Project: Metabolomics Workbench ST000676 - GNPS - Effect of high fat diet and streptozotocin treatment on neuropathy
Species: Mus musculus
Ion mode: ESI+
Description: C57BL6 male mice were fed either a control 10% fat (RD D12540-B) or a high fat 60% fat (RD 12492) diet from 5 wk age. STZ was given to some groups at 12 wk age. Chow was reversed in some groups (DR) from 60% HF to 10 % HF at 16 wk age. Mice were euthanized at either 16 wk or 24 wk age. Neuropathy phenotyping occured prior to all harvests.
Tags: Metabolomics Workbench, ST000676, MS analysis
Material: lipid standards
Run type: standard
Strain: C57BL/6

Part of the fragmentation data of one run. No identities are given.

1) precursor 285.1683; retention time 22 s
155.029	999
202.965	792
229.101	649
135.001	634
203.062	445
142.084	341
120.964	254
203.023	213
267.192	175
173.038	167
225.031	136
201.117	120
184.096	115
59.062	110
120.984	107
186.995	89
104.991	80
268.143	80

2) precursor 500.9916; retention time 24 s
500.989	999
268.997	694
418.988	359
186.994	349
254.984	294
433.006	183
104.992	88
351.002	73
336.982	65
172.979	53
441.055	25
223.093	22
337.063	15
422.931	10
90.979	10
255.026	9
419.078	9
419.144	9

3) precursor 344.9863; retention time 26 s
262.982	999
344.985	959
104.993	215
328.081	40
180.977	38
263.127	14
304.147	12
285.168	11

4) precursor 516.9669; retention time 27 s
457.146	999
456.971	859
411.170	539
292.961	518
128.954	400
239.135	276
435.154	242
239.089	219
270.999	141
301.141	137
410.168	115
498.977	106
186.996	100
516.972	96
352.967	83
226.989	83
374.970	82
356.969	80

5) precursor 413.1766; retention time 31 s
413.175	999
105.073	207
301.148	66
395.268	63
330.969	57
121.066	38
396.258	38
262.975	31
135.058	15
331.004	11
59.062	10

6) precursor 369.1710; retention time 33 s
369.168	999
105.069	275
266.977	139
301.142	92
119.051	39
142.078	26
128.954	22
164.955	20
185.097	19
89.118	19
88.117	19
352.224	18
309.204	17
298.119	16
59.065	15
214.941	14
159.081	12
267.991	12

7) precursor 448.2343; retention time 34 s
431.201	999
105.071	293
297.134	272
59.063	264
413.173	256
387.183	148
133.064	141
293.119	109
389.178	97
121.065	59
191.090	54
311.130	49
60.065	47
62.060	42
60.087	38
267.126	38
431.239	37
279.118	36

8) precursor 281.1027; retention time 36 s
151.029	999
150.026	831
149.023	556
207.092	211
281.104	76
119.048	69
206.087	64
135.079	63
121.027	55
122.032	44
205.088	41
263.160	31
123.032	29
127.086	20
161.001	16
98.978	14
107.087	14
85.032	14

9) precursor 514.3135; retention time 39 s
514.316	999
100.113	130
415.211	120
119.086	57
281.138	13
135.082	13
512.671	8
83.089	7
295.122	5

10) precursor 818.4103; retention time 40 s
415.210	999
432.238	564
818.407	420
387.179	295
404.208	168
119.086	93
281.139	45
135.081	27
267.123	24
105.071	17
295.119	11
413.896	10

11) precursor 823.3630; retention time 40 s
437.194	999
823.367	403
409.161	235

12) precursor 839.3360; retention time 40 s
453.165	999
839.347	330
425.134	276
437.189	16
415.207	14
779.103	13

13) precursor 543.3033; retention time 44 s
437.195	999
129.103	182
129.070	23
409.151	18
483.094	17
128.122	15
230.242	13
231.256	12
437.871	11
87.055	10

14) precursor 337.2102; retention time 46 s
59.063	999
337.213	658
279.093	48
258.948	18
216.954	16
302.212	14
256.964	12
214.961	11

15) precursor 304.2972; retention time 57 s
304.296	999
262.981	103
113.060	99
212.238	67
287.192	47
256.257	40
91.056	36
287.120	27
286.171	27
287.153	26
175.016	24
255.196	20
231.076	20
123.081	19
104.995	18
269.178	16
111.089	14
122.084	13

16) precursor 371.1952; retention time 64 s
371.196	999
268.978	709
59.062	637
166.952	217
129.056	199
268.265	139
259.198	98
275.278	91
147.062	68
354.332	68
250.874	55
111.044	54
164.950	53
311.846	42
194.966	38
355.224	38
354.211	38
266.992	34

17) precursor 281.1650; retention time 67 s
151.029	999
150.026	808
149.023	639
281.164	348
207.092	205
122.033	70
206.087	69
123.035	54
57.072	38
121.033	34
239.154	25
127.086	20
84.083	20
94.039	19
246.154	17
180.973	14
121.024	14
58.074	12

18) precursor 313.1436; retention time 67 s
91.055	999
149.023	961
313.145	519
205.088	382
295.195	67
271.934	57
239.065	39
212.097	38
65.039	31
270.892	28
269.037	28
59.063	25
195.136	24
190.911	24
165.123	22
281.216	22
105.029	20
121.031	19

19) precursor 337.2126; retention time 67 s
59.063	999
337.211	833
279.095	124
216.952	83
320.235	58
201.042	46
320.071	32
256.964	29
154.928	27
302.163	25
296.122	25
214.952	24
58.897	21
257.006	17

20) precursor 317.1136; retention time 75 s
317.115	999
256.964	549
255.062	158
196.941	119
216.940	97
256.268	83
98.975	69
300.255	65
240.206	58
298.954	49
257.969	45
258.250	45
59.070	43
128.949	32
274.982	31
257.249	30
214.962	14

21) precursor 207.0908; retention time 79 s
165.957	999
190.083	439
151.031	366
189.073	328
189.088	328
172.110	313
147.016	289
120.086	196
164.955	153
165.098	153
59.062	137
80.955	107
150.023	73
124.937	67
124.946	67
73.069	51

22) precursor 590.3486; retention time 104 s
590.345	999
88.113	167
532.333	69
573.400	50
473.258	33
327.296	21
427.312	18
466.866	15
133.087	14
510.431	12
291.227	10
177.111	8
503.243	8
543.354	8
510.454	7
247.204	7
588.499	6
528.911	6

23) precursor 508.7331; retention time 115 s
230.260	999

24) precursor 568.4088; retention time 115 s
510.354	999
568.407	159
184.074	129
492.344	79
104.108	25

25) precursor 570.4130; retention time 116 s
512.361	999
511.358	193
570.412	176
540.315	72
184.072	60
494.355	51
185.077	34
104.108	21
186.078	20
510.352	17
540.821	12

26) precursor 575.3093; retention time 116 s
575.311	999
279.160	127
280.161	123
59.063	94
205.085	82
149.025	74
532.325	47
206.086	36
150.029	27
533.350	23
555.322	20
533.327	14
451.216	13
534.346	11
473.267	10
297.190	6
280.189	6
517.254	5

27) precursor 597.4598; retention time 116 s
510.354	999
184.073	128
537.369	79
492.342	47
104.108	18

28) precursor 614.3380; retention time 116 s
532.335	999
614.335	904
473.265	383
451.221	249
554.317	126
104.108	35
327.290	19
262.085	13
146.981	11

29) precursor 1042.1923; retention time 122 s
532.336	999
1042.183	686
533.339	646
473.263	220
474.267	95
1039.356	48

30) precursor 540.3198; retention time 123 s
540.318	999
532.346	132
104.108	111
523.416	67
203.010	58
489.242	50
473.275	45
262.092	31
162.947	26
262.081	26
184.078	24
327.294	24
505.118	24
473.251	20
372.960	16
262.122	15
309.229	14
223.065	13

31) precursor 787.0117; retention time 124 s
532.335	999
787.011	237
473.264	180
533.342	78
104.107	16
727.268	13
474.265	12

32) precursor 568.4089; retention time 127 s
510.355	999
184.073	156
492.344	60
104.108	18

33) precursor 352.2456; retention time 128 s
74.098	999
279.094	117
335.239	81
335.289	61
335.173	54
88.113	48
335.307	40
67.057	24
59.060	17
334.170	13
81.077	13

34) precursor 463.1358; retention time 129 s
223.065	999
281.049	870
207.038	502
355.073	360
380.963	351
430.086	350
430.099	327
342.016	291
297.088	291
445.111	261
267.001	221
371.094	173
298.953	117
371.114	87
298.944	78
59.064	69
207.029	65
210.114	33

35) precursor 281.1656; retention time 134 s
151.028	999
150.025	824
149.023	561
281.164	291
207.090	183
206.088	90
205.085	40
123.034	32
122.032	30
121.029	29
93.035	14

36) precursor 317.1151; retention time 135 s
317.115	999
256.962	405
298.954	99
128.953	58
214.948	52
300.143	45
258.251	45
258.148	38
88.116	35
257.963	33
215.940	32
275.164	32
257.062	31
98.975	27
59.065	25
274.978	25
299.158	16
276.918	16

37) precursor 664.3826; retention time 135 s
647.357	999
664.381	760
535.238	156
517.226	97
295.119	55
527.304	55
591.289	52
265.104	34
259.169	34
105.071	30
573.275	25
219.173	19
399.176	18
253.123	18
119.048	17
471.230	14
509.279	14
602.158	14

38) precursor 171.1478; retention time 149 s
171.147	999
72.046	161
89.071	80
55.060	73
154.084	65
93.066	44
83.088	30
112.091	29
153.093	19
129.062	18
143.113	14
104.993	13
59.062	12
111.080	8

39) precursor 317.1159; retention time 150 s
317.118	999
256.961	371
282.246	55
128.955	41
216.951	37
257.970	34
98.976	33
214.946	32
210.989	32
299.219	28
300.265	23
298.966	23
59.063	19
276.000	16
257.243	16
238.878	15
234.123	15
196.943	14

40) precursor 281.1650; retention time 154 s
151.028	999
150.026	870
149.023	535
281.165	254
207.093	168
206.089	83
121.028	38
205.087	37
122.030	37
123.032	26
57.072	12
94.039	12
65.040	10

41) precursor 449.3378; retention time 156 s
449.338	999
59.063	452
171.145	28
301.146	25
301.947	19
432.266	18
432.303	18
380.952	17
300.974	15
388.962	13
344.970	12
280.949	11
389.124	9
386.906	9
366.956	8
301.126	8
367.250	7
59.089	7

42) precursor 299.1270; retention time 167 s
282.279	999
187.001	708
299.123	560
130.939	519
243.063	339
96.951	94
265.251	69
247.241	62
216.956	49
156.102	45
149.134	44
151.027	43
152.031	42
153.012	39
57.072	37
208.092	34
198.114	34
135.118	28

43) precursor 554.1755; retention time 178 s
371.101	999
355.069	597
554.175	326
223.063	228
281.050	177
266.999	137
537.147	95
207.031	64
519.139	49
297.084	49
341.015	28
445.120	22
537.433	19
73.048	18
429.099	16
503.113	16

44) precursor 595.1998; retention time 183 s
595.200	999
317.116	199
59.063	181
317.100	39
317.210	36
488.854	36
551.177	29
301.137	26
550.919	26
532.852	25
470.844	21
316.189	19
472.878	18
128.952	17
490.915	15
506.993	12
368.838	10
362.942	10

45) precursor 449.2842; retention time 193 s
367.280	999
449.283	439
389.263	229
59.063	112
104.992	77
315.224	60

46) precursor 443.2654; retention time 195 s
443.264	999
309.210	804
383.245	101
327.219	28
425.255	10

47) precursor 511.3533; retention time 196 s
511.350	999
59.062	123
451.242	122
476.224	118
494.239	111
184.073	74
293.191	59
367.277	52
421.255	48
465.236	44
451.271	38
325.230	35
301.144	31
317.196	29
465.269	26
233.077	25
494.425	24
449.269	23

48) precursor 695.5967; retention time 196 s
351.307	999
695.596	530
580.537	390
350.304	23
350.194	14
579.540	11
678.507	11

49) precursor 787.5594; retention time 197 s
787.558	999
443.268	761
727.535	292
309.208	133
653.499	68
383.247	58
635.487	52
401.260	38
475.297	9

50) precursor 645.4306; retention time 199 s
301.140	999
645.433	251
367.281	138

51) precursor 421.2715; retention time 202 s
421.268	999
169.026	758
112.999	133
338.962	110
361.146	73
298.016	68
256.996	68
326.042	65
256.966	56
143.117	52
301.141	44
314.000	32
404.333	25
231.013	23
59.064	23
214.949	22
262.989	21
95.088	20

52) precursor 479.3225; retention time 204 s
88.113	999
479.326	416
89.116	231
59.063	114
88.079	24
413.265	14
89.080	12
310.936	11
374.899	10

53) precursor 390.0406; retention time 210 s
373.319	999
129.054	246
147.067	195
372.319	188
355.284	180
260.203	117
349.057	114
243.186	107
261.200	93
131.056	85
130.054	85
149.027	83
101.060	76
149.066	75
111.047	73
348.985	64
373.183	59
346.022	57

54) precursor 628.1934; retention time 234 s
371.101	999
628.194	929
355.069	880
445.119	275
223.063	260
281.051	176
341.016	171
429.091	164
266.999	157
593.161	87
297.083	76
611.163	63
207.033	47
389.112	32
241.072	26
73.048	18
414.268	17
147.066	15

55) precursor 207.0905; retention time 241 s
165.965	999
151.029	506
124.076	405
190.077	401
207.089	279
125.019	181
121.983	143
118.083	140
111.096	136
131.108	111
165.065	83
150.022	79
65.924	79
124.939	72
87.046	68
144.933	39
135.101	38

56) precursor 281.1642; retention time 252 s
151.028	999
150.026	864
149.023	524
281.166	257
207.092	192
206.090	64
205.086	38
121.028	38
122.031	28
123.036	25

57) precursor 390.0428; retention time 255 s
373.332	999
355.318	663
355.275	352
355.062	351
355.239	301
355.297	291
311.299	282
149.020	260
150.029	255
349.057	239
281.281	197
130.060	176
167.031	172
373.234	165
373.177	155
373.269	155
355.336	141
129.051	121

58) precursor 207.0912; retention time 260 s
165.962	999
151.028	805
165.977	413
123.077	267
129.958	183
64.982	129
88.111	75

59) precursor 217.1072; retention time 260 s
217.104	999
158.010	288
98.975	156
175.985	133
158.089	57
200.119	39
199.146	38
180.978	38
115.967	32
157.974	30
127.079	27
155.070	24
133.972	20
55.054	18
59.063	14
91.053	13
137.058	12
111.044	11

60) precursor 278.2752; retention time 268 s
149.023	999
205.085	165
121.029	42

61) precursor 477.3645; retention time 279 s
477.369	999
59.063	261
460.286	128
301.138	67
391.283	60
436.311	38
326.972	33
149.024	23
345.095	20
86.073	17
133.088	17
415.009	15
88.114	11
376.281	11
199.086	10
87.100	9

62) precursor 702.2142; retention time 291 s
702.208	999
371.099	426
355.068	405
429.087	289
445.118	285
341.017	153
667.175	101
281.051	98
223.063	86
297.081	70
266.999	56
519.139	23
315.091	22
685.185	18
207.032	17
651.143	17
463.129	12
503.106	12

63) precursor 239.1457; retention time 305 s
163.075	999
105.034	388
197.093	135
222.157	97
59.051	95
77.041	84
155.046	56
84.081	54
221.164	51
133.086	43
170.079	40
127.051	38
169.100	38
89.060	32
127.086	30
110.023	28
123.084	28
181.099	25

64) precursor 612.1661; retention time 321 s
612.163	999
281.051	876
355.069	725
297.081	548
595.136	270
223.064	230
373.079	104
207.031	89
299.061	88
371.104	43
267.000	39
487.054	35
357.069	22
265.021	14
457.008	11
567.934	11
549.947	9
280.165	9

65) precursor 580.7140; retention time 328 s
580.717	999
301.140	830
302.145	758
88.113	347
303.145	72
456.938	34
518.850	20
563.561	20
456.827	19
399.332	18
520.973	18
89.116	17
563.585	15
536.908	15
563.388	14
494.236	14
518.945	14
128.954	12

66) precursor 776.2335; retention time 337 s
776.227	999
371.101	257
355.069	223
445.119	148
429.088	130
741.194	112
503.107	98
281.051	94
341.017	82
297.082	37
519.138	36
223.062	35
266.998	27
415.035	18
389.109	17
716.462	9
207.032	7
221.084	6

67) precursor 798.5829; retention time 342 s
391.283	999
798.586	162
149.022	151
279.159	74
167.034	58
408.312	39
261.147	36
113.133	18

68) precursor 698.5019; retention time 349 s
698.494	999
653.439	170
681.458	135
547.394	46
533.377	43
413.317	33
681.505	30
267.264	24
681.407	24
295.114	17
547.410	15
395.308	11
636.791	11
583.527	10
583.546	10
532.792	10
105.071	10
504.835	10

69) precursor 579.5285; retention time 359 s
301.141	999
579.532	542

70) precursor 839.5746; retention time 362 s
579.534	999
839.574	238
822.548	136
449.357	16

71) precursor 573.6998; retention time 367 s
573.701	999
279.159	202
149.023	65
205.086	56
207.185	20
296.188	13
125.109	12
538.455	8
278.273	7
413.269	6
208.191	6
225.193	6
571.867	6
295.157	6

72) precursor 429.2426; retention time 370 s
429.240	999
378.272	400
378.774	383
369.767	88
369.264	88
162.946	67
264.270	50
222.019	27
59.062	17
379.277	15
184.072	14
412.399	10
118.920	9
308.231	9
88.113	8
341.017	8
383.328	7
265.272	7

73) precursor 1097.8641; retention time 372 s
739.570	999
1097.859	575
740.572	159
680.497	132
556.504	34
681.501	23

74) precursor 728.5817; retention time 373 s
717.589	999
680.498	276
184.073	260
556.504	170
728.578	147
718.595	124
681.505	38
557.503	13
